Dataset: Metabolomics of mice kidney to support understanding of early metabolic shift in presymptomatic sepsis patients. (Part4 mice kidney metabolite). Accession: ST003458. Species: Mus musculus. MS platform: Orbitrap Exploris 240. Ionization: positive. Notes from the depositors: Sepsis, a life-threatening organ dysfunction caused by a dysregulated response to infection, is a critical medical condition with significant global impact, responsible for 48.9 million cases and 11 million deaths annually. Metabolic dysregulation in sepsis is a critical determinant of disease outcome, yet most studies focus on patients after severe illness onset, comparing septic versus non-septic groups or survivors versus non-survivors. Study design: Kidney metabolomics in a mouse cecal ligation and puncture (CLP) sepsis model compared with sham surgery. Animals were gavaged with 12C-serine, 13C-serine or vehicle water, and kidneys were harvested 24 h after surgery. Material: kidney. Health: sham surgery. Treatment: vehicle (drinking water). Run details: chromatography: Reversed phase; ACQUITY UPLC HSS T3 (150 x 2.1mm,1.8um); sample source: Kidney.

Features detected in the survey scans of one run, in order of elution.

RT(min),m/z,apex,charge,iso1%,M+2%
7.20,842.720,1.1e6,2,142,-
7.20,646.535,1.0e6,-,-,-
7.20,560.654,9.1e5,-,-,-
7.20,888.731,8.7e5,-,-,-
7.20,699.347,8.7e5,-,-,-
7.20,646.353,7.5e5,-,-,-
7.20,824.039,7.0e5,-,-,-
7.20,824.570,6.8e5,-,-,-
7.20,888.985,6.3e5,-,-,-
7.20,716.377,4.8e5,-,-,-
7.20,114.091,2.7e5,-,-,-
7.21,711.289,2.4e6,-,-,-
7.21,726.516,2.4e6,-,-,-
7.21,847.431,2.3e6,3,131,-
7.21,726.945,2.3e6,-,-,-
7.21,790.208,2.2e6,-,-,-
7.21,727.090,1.5e6,-,-,-
7.21,672.985,1.4e6,-,-,-
7.21,789.651,1.3e6,-,-,-
7.21,888.483,1.2e6,-,-,-
7.21,686.591,1.1e6,-,-,-
7.21,711.389,1.1e6,-,-,-
7.21,588.831,9.3e5,-,-,-
7.21,636.203,7.6e5,-,-,-
7.21,711.490,7.1e5,-,-,-
7.21,783.409,7.1e5,-,-,-
7.21,787.411,7.0e5,-,-,-
7.21,635.952,6.9e5,-,-,-
7.21,970.499,6.9e5,-,-,-
7.21,683.370,6.1e5,-,-,-
7.22,687.366,2.8e6,2,51,-
7.22,945.034,1.8e6,1,79,-
7.22,687.116,1.7e6,2,99,-
7.22,857.986,1.7e6,2,69,-
7.22,631.026,1.4e6,-,-,-
7.22,770.256,1.4e6,-,-,-
7.22,847.267,1.3e6,3,202,-
7.22,727.880,1.1e6,2,62,-
7.22,686.791,1.1e6,-,-,-
7.22,857.733,1.0e6,2,154,-
7.22,725.704,1.0e6,3,131,-
7.22,686.992,8.7e5,-,-,-
7.22,771.403,8.2e5,-,-,-
7.22,761.027,8.1e5,-,-,-
7.22,770.591,8.1e5,-,-,-
7.22,916.150,7.3e5,3,89,-
7.22,698.746,7.2e5,3,75,-
7.22,686.392,6.7e5,-,-,-
7.22,816.422,5.4e5,-,-,-
7.22,758.399,4.5e5,-,-,-
7.22,771.307,4.1e5,-,-,-
7.23,782.814,2.6e6,-,-,-
7.23,315.168,2.5e6,-,-,-
7.23,873.455,2.5e6,-,-,-
7.23,869.569,2.2e6,-,-,-
7.23,813.445,2.2e6,3,122,-
7.23,869.347,2.1e6,3,105,-
7.23,562.571,1.9e6,2,39,-
7.23,869.459,1.9e6,-,-,-
7.23,562.320,1.6e6,2,101,-
7.23,873.656,1.5e6,-,-,-
7.23,873.254,1.5e6,-,-,-
7.23,783.013,1.3e6,-,-,-
7.23,825.463,1.3e6,-,-,-
7.23,873.855,1.2e6,-,-,-
7.23,759.703,1.0e6,-,-,-
7.23,825.212,1.0e6,-,-,-
7.23,770.089,1.0e6,3,136,-
7.23,784.911,8.1e5,-,-,-
7.23,882.796,6.9e5,-,-,-
7.23,873.051,6.3e5,-,-,-
7.23,874.055,5.9e5,-,-,-
7.23,640.840,4.3e5,-,-,-
7.23,830.050,3.7e5,-,-,-
7.24,782.413,2.0e6,2,120,-
7.24,103.039,1.0e6,-,-,-
7.24,177.112,9.8e5,-,-,-
7.24,782.314,9.5e5,-,-,-
7.24,848.874,6.8e5,-,-,-
7.24,751.653,6.6e5,-,-,-
7.24,751.903,6.0e5,-,-,-
7.24,330.239,4.8e5,-,-,-
7.25,183.078,2.7e6,-,-,-
7.25,332.197,2.0e6,-,-,-
7.25,155.047,1.1e6,-,-,-
7.25,101.060,2.7e5,-,-,-
7.26,791.671,1.8e6,-,-,-
7.26,791.419,1.5e6,2,86,-
7.26,863.215,8.8e5,2,68,-
7.26,392.255,8.7e5,-,-,-
7.26,792.171,8.2e5,-,-,-
7.26,876.861,6.1e5,-,-,-
7.26,875.857,4.8e5,-,-,-
7.27,161.096,2.2e6,-,-,-
7.27,669.613,2.0e6,-,-,-
7.27,876.458,1.8e6,-,-,-
7.27,876.258,1.6e6,-,-,-
7.27,891.814,1.4e6,3,94,-
7.27,730.383,1.1e6,3,70,-
7.27,876.057,1.1e6,-,-,-
7.27,876.661,1.0e6,-,-,-
7.27,730.216,7.9e5,3,125,-
7.27,179.107,5.8e5,-,-,-
7.27,862.963,5.7e5,1,65,-
7.27,846.646,2.9e5,-,-,-
7.29,691.121,2.8e6,-,-,-
7.29,740.425,2.3e6,2,59,-
7.29,690.619,2.0e6,1,31,-
7.29,211.094,1.8e6,-,-,-
7.29,231.207,1.7e6,-,-,-
7.29,532.327,1.7e6,3,98,-
7.29,740.175,1.4e6,2,144,-
7.29,415.292,1.0e6,-,-,-
7.29,775.937,8.9e5,1,51,-
7.29,189.112,8.4e5,-,-,-
7.29,797.988,8.1e5,2,67,-
7.29,921.159,8.1e5,-,-,-
7.29,171.102,7.5e5,-,-,-
7.29,776.189,7.4e5,-,-,-
7.29,794.109,7.3e5,-,-,-
7.29,151.112,7.3e5,-,-,-
7.29,203.128,7.1e5,-,-,-
7.29,854.697,7.0e5,-,-,-
7.29,592.542,7.0e5,-,-,-
7.29,652.375,7.0e5,-,-,-
7.29,805.927,6.5e5,-,-,-
7.29,921.492,6.1e5,-,-,-
7.29,685.086,6.0e5,-,-,-
7.29,843.982,5.8e5,-,-,-
7.29,769.431,5.7e5,-,-,-
7.29,123.117,5.2e5,-,-,-
7.29,133.101,5.1e5,-,-,-
7.29,107.085,4.8e5,-,-,-
7.29,854.810,4.5e5,-,-,-
7.29,223.131,4.1e5,-,-,-
7.29,675.186,3.9e5,-,-,-
7.29,93.070,3.8e5,-,-,-
7.29,739.933,3.5e5,-,-,-
7.29,202.144,3.5e5,-,-,-
7.29,183.102,3.3e5,-,-,-
7.29,819.378,2.9e5,-,-,-
7.29,169.122,2.7e5,-,-,-
7.30,651.102,2.5e6,2,101,-
7.30,842.053,2.3e6,-,-,-
7.30,842.253,1.9e6,-,-,-
7.30,841.852,1.8e6,1,28,-
7.30,842.453,1.6e6,-,-,-
7.30,651.852,1.2e6,-,-,-
7.30,701.878,9.7e5,-,-,-
7.30,701.711,9.5e5,3,100,-
7.30,867.800,9.2e5,3,139,-
7.30,842.652,8.7e5,-,-,-
7.30,684.943,7.9e5,-,-,-
7.30,841.650,7.2e5,-,-,-
7.30,658.880,6.3e5,-,-,-
7.30,821.964,5.5e5,-,-,-
7.30,769.528,5.2e5,-,-,-
7.30,769.229,5.1e5,-,-,-
7.30,769.331,4.9e5,-,-,-
7.30,225.043,4.1e5,-,-,-
7.30,739.683,3.8e5,-,-,-
7.30,798.928,3.7e5,-,-,-
7.31,367.238,1.9e6,-,-,-
7.31,822.215,6.2e5,-,-,-
7.31,776.254,5.0e5,-,-,-
7.31,819.268,3.4e5,-,-,-
7.31,195.138,3.1e5,-,-,-
7.32,101.096,1.2e6,-,-,-
7.32,804.458,7.3e5,-,-,-
7.32,945.259,3.0e5,-,-,-
7.33,227.125,1.7e6,-,-,-
7.33,172.133,1.7e6,-,-,-
7.33,443.323,9.2e5,-,-,-
7.33,155.107,8.2e5,-,-,-
7.33,505.266,7.0e5,-,-,-
7.33,804.206,6.4e5,2,63,-
7.33,83.085,4.5e5,-,-,-
7.33,195.099,4.1e5,-,-,-
7.33,185.116,4.1e5,-,-,-
7.33,173.117,4.0e5,-,-,-
7.34,380.252,1.1e6,-,-,-
7.34,729.805,8.7e5,-,-,-
7.34,730.007,8.1e5,-,-,-
7.34,213.160,4.5e5,-,-,-
7.34,663.640,4.2e5,-,-,-
7.35,731.952,1.5e6,-,-,-
7.35,732.095,1.3e6,-,-,-
7.35,732.237,1.2e6,-,-,-
7.35,731.809,8.7e5,-,-,-
7.35,853.608,6.9e5,3,195,-
7.35,854.108,6.6e5,-,-,-
7.35,732.380,6.3e5,-,-,-
7.35,744.528,6.3e5,-,-,-
7.35,868.279,4.0e5,-,-,-
7.35,774.451,3.0e5,3,151,-
7.36,569.983,1.8e6,3,105,-
7.36,703.705,7.4e5,-,-,-
7.36,775.856,4.5e5,-,-,-
7.36,842.109,4.1e5,-,-,-
7.37,703.593,1.2e6,-,-,-
